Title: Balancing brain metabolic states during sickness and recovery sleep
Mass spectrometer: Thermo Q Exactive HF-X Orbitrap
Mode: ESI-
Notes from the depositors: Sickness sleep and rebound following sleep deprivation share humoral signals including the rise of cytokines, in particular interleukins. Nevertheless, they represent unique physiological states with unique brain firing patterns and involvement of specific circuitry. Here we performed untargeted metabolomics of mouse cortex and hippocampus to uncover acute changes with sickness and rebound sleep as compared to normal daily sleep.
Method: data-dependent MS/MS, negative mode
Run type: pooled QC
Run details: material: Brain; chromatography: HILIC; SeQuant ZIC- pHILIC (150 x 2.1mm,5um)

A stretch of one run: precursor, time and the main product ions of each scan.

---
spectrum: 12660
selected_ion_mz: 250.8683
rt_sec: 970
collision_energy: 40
x: [76.980,78.959]
rel: [228,999]

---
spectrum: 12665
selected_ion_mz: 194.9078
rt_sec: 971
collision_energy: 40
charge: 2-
x: [56.996,72.970,78.959,138.910,138.941,156.921,156.952,176.895,182.931,194.906,200.942,229.612,304.291]
rel: [999,28,137,35,608,40,176,193,142,330,20,42,23]

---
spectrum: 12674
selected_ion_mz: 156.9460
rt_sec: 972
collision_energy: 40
x: [56.995,60.993,78.959,156.946]
rel: [29,26,999,874]

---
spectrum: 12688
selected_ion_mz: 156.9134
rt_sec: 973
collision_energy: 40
x: [56.995,60.993,78.959]
rel: [22,27,999]

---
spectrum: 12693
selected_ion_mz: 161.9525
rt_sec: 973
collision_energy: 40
x: [56.995,60.993,61.988,61.996,62.997,72.970,74.968,83.001,116.959,117.963,118.957,122.968]
rel: [88,999,352,502,36,562,281,48,99,65,76,21]

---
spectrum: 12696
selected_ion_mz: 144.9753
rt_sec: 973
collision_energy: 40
x: [56.995,59.693,101.060]
rel: [999,226,518]

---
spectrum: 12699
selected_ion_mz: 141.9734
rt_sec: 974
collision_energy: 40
x: [57.323,63.721,82.187,89.990]
rel: [999,870,915,873]

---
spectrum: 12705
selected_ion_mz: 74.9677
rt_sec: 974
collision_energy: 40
x: [50.692,59.014,59.967,72.726,72.993,73.029,74.968]
rel: [26,44,999,30,42,179,61]

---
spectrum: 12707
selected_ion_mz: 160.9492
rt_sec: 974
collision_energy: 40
x: [60.993,72.970,116.959]
rel: [999,578,154]

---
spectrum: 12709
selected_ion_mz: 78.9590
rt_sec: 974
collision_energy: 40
x: [78.919,78.959]
rel: [6,999]

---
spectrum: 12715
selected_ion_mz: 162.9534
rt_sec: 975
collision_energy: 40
x: [60.993,61.988,62.997,72.970,74.968,118.957]
rel: [999,39,82,88,526,125]

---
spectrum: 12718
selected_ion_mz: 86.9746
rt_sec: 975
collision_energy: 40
x: [78.959]
rel: [999]

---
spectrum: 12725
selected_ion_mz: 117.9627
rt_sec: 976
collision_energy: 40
x: [60.993,61.988,61.996,72.970,74.968,78.959,99.049,100.926]
rel: [955,636,999,499,231,101,91,919]

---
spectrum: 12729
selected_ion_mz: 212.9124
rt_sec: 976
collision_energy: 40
x: [78.959,212.913]
rel: [999,209]

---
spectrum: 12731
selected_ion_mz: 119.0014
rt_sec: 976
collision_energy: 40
x: [60.993,62.997,71.014,72.969,74.968,75.895,78.959]
rel: [999,85,24,29,335,25,71]

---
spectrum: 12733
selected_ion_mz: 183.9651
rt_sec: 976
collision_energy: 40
x: [60.993,84.009,95.986,123.907,138.941,172.870]
rel: [158,999,857,142,160,135]

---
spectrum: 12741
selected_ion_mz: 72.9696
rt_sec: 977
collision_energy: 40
x: [60.364,67.059,72.970]
rel: [315,352,999]

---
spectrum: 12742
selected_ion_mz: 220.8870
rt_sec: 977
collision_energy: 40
x: [56.996,59.985,60.993,72.970,82.975,93.034,220.887]
rel: [691,238,22,280,17,15,999]

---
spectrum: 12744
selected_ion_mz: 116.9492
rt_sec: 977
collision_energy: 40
x: [60.993,70.971,72.970,97.132,99.926,114.944]
rel: [999,21,351,20,59,22]

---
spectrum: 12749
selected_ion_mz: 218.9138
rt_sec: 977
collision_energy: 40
x: [60.993,78.959,133.066,156.913,203.144]
rel: [999,198,260,421,218]

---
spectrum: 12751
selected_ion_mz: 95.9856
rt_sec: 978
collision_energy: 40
x: [52.967,76.965,77.970,78.959]
rel: [135,132,999,691]

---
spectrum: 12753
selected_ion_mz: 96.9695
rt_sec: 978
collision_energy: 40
x: [78.959,78.967,96.970]
rel: [999,170,187]

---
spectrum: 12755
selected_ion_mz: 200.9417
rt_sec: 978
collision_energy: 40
x: [56.996,60.993,62.997,72.970,74.968,138.942,156.913,156.950,174.924,182.931]
rel: [65,999,45,47,43,140,243,41,76,24]

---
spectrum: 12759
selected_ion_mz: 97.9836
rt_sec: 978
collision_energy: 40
x: [67.030,70.029,75.957]
rel: [708,999,727]

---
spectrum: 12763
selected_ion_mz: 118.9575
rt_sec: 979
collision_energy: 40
x: [60.993,62.997,66.040,74.968,78.959,118.957]
rel: [999,71,33,338,62,39]

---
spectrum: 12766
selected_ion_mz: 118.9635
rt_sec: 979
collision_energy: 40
x: [60.993,62.997,72.970,74.968,78.959]
rel: [999,88,32,329,64]

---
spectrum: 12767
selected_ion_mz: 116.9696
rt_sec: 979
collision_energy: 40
x: [60.993,72.970,99.926]
rel: [999,412,78]

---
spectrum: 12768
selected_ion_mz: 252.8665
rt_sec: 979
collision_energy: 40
x: [76.980,78.959,80.963]
rel: [194,999,39]

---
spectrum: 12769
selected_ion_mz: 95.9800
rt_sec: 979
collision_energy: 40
x: [77.969,78.959,95.980]
rel: [999,376,173]

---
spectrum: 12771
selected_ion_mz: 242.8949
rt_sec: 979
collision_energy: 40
x: [60.993,74.968,77.970,81.053,154.916,178.999,199.873]
rel: [999,629,345,390,765,440,479]
